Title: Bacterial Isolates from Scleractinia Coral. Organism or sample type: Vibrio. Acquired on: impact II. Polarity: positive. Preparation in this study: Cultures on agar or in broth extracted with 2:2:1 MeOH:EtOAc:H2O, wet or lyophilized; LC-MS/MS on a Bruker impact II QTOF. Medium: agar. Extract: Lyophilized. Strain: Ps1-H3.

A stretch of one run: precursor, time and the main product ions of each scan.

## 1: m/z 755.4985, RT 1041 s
strong (>30%): 220.1700 346.2751 755.4984
medium (5-30%): 311.2582 322.2384 364.2847 444.2511 614.4787
weak (<5%): 95.0854 135.1160 184.0730

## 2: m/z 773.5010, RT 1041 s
strong (>30%): 184.0732 289.2165
medium (5-30%): 95.0855 165.1272 191.1433 307.2278 345.2426 348.2528 601.4813 754.5004 773.4998
weak (<5%): 83.0856 109.1016

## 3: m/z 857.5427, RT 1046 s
strong (>30%): 130.0651 184.1123 186.1278 264.1964 311.2583 672.4218 855.5264
medium (5-30%): 348.2542 447.3016 465.3106 545.2769
weak (<5%): 97.1012 155.0733 330.2433 428.2198 500.4101

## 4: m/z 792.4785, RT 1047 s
strong (>30%): 362.2689 792.4765
medium (5-30%): 184.0734 220.1703 221.1732 640.4930 662.4746 760.4525 789.5068
weak (<5%): 95.0858

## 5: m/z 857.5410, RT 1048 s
strong (>30%): 130.0651 184.1120 186.1276 264.1958 311.2579 672.4230 855.5256
medium (5-30%): 282.2064 330.2439 348.2533 447.3002 545.2772
weak (<5%): 362.1754 428.2199 465.3108 500.4104

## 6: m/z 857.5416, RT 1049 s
strong (>30%): 130.0649 184.1120 186.1275 264.1956 311.2579 672.4218 855.5253
medium (5-30%): 282.2064 348.2529 447.3008
weak (<5%): 81.0695 156.0801 362.1720 428.2189 465.3107 500.4084 545.2762

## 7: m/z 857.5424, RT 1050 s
strong (>30%): 130.0650 184.1123 186.1279 264.1960 311.2581 672.4212 855.5264
medium (5-30%): 282.2076 447.3010
weak (<5%): 108.0801 348.2534 362.1745 428.2201 465.3131 545.2793

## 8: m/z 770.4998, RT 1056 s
strong (>30%): 362.2685
medium (5-30%): 184.0733 311.2578 348.2542 459.2612 599.4650 738.4690
weak (<5%): 81.0701 95.0851 332.2556 379.2952 386.2693

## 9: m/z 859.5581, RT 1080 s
strong (>30%): 130.0653 184.1118 186.1280 264.1964 313.2742 674.4364
medium (5-30%): 278.2118 282.2066 297.2430 447.3005 672.4208 857.5392
weak (<5%): 502.4249

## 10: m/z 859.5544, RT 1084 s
strong (>30%): 130.0654 184.1123 186.1282 264.1965 313.2744 674.4376 857.5434
medium (5-30%): 278.2129 348.2528 465.3114 672.4250

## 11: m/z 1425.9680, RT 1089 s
strong (>30%): 535.4721 547.4727 1425.9628
medium (5-30%): 311.2587 707.4855
weak (<5%): 237.2230

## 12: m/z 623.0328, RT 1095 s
strong (>30%): 130.0652 186.1279
medium (5-30%): 187.1310 331.9534 393.9709 413.9768 437.3156 455.9878 540.0059 623.0311
weak (<5%): 269.9380 289.9424 291.9399 311.9461 351.9609 373.9642

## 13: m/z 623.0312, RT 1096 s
strong (>30%): 130.0652 186.1279
medium (5-30%): 187.1313 331.9544 393.9709 437.3163 455.9861 540.0055 623.0309
weak (<5%): 247.9347 269.9384 287.9469 289.9442 351.9609 413.9768

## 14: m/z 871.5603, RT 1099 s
strong (>30%): 186.1278 311.2579 686.4375
medium (5-30%): 130.0651 184.1125 278.2114 869.5410
weak (<5%): 97.1007 376.1887 514.4263

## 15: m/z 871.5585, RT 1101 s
strong (>30%): 186.1279 278.2114 311.2579 686.4382
medium (5-30%): 130.0650 184.1123 296.2217 869.5403
weak (<5%): 95.0859 121.1014 246.1864 376.1881 514.4258 559.2929

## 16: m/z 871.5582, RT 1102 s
strong (>30%): 130.0651 186.1279 278.2113 311.2581 686.4375
medium (5-30%): 184.1125 296.2230 514.4252 869.5426
weak (<5%): 81.0692 95.0852 108.0810 246.1852 327.2901 376.1872 559.2952

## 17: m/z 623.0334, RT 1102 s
strong (>30%): 130.0652 186.1279 286.1797 540.0059 623.0317
medium (5-30%): 269.9369 289.9437 331.9534 351.9604 393.9701 413.9770 455.9881
weak (<5%): 373.9630

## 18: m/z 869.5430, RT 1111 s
strong (>30%): 184.1122 186.1279 278.2116 311.2581 686.4376 869.5412
medium (5-30%): 130.0650 296.2223 344.2588 362.2688 461.3176 479.3275 559.2931
weak (<5%): 156.0797 447.3009

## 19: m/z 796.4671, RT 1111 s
strong (>30%): 184.0735
medium (5-30%): 486.2158 796.4641
weak (<5%): 86.0968

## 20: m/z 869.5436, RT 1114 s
strong (>30%): 184.1121 186.1278 278.2114 311.2582 686.4366 869.5421
medium (5-30%): 130.0653 362.2702 461.3156 479.3275
weak (<5%): 156.0817

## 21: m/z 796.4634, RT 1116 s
strong (>30%): 184.0739
medium (5-30%): 486.2159 796.4659
weak (<5%): 86.0968

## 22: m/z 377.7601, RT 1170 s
strong (>30%): 307.2506
medium (5-30%): 94.0658 233.2011 280.2638 321.2552
weak (<5%): 81.0695 123.1171

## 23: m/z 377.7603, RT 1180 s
strong (>30%): 307.2508 321.2539
medium (5-30%): 94.0651 220.1697 233.2016 238.1802 276.1965 280.2634 303.2434
weak (<5%): 69.0697 81.0699 83.0853 95.0854 97.1016 107.0855 109.1011 121.1014 135.1165 152.1262 178.1464 359.2703

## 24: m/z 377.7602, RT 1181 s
strong (>30%): 233.2011 307.2503 321.2536
medium (5-30%): 94.0651 220.1695 238.1800 280.2635 303.2429
weak (<5%): 69.0694 81.0695 83.0853 95.0854 97.1014 107.0855 109.1009 121.1010 135.1167 189.1440 276.1959 359.2693

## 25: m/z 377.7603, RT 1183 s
strong (>30%): 307.2505 321.2540
medium (5-30%): 94.0651 220.1699 233.2013 238.1807 280.2637 303.2435
weak (<5%): 69.0695 81.0698 83.0854 95.0851 97.1011 109.1017 121.1014 135.1163 189.1439

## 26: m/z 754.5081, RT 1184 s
strong (>30%): 613.4943 754.5119
medium (5-30%): 95.0852 276.1972 303.2447 307.7528 321.2540 359.2701 427.2370

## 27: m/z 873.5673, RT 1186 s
strong (>30%): 130.0656 186.1280 278.2120 313.2738 688.4539
medium (5-30%): 184.1122 871.5596
weak (<5%): 362.2727 461.3157

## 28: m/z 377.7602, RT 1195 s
strong (>30%): 233.2015 307.2504 321.2540
medium (5-30%): 94.0647 220.1694 238.1814 280.2635
weak (<5%): 69.0695 81.0694 83.0854 121.1020

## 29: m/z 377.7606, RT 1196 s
strong (>30%): 307.2508
medium (5-30%): 94.0649 220.1698 233.2018 238.1807 280.2639 321.2546
weak (<5%): 69.0694 81.0701 83.0849 95.0851 123.1164 178.1470

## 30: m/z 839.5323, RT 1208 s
strong (>30%): 130.0653 186.1280 654.4116
medium (5-30%): 400.1871

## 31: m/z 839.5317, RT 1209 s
strong (>30%): 130.0648 186.1277 654.4108
medium (5-30%): 310.1802 400.1897 839.5305

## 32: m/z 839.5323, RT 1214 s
strong (>30%): 130.0655 186.1277 654.4115
medium (5-30%): 311.2583 400.1891 418.1976 839.5327

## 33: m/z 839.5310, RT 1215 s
strong (>30%): 130.0652 186.1276 654.4100
medium (5-30%): 344.1618 418.1962 839.5290
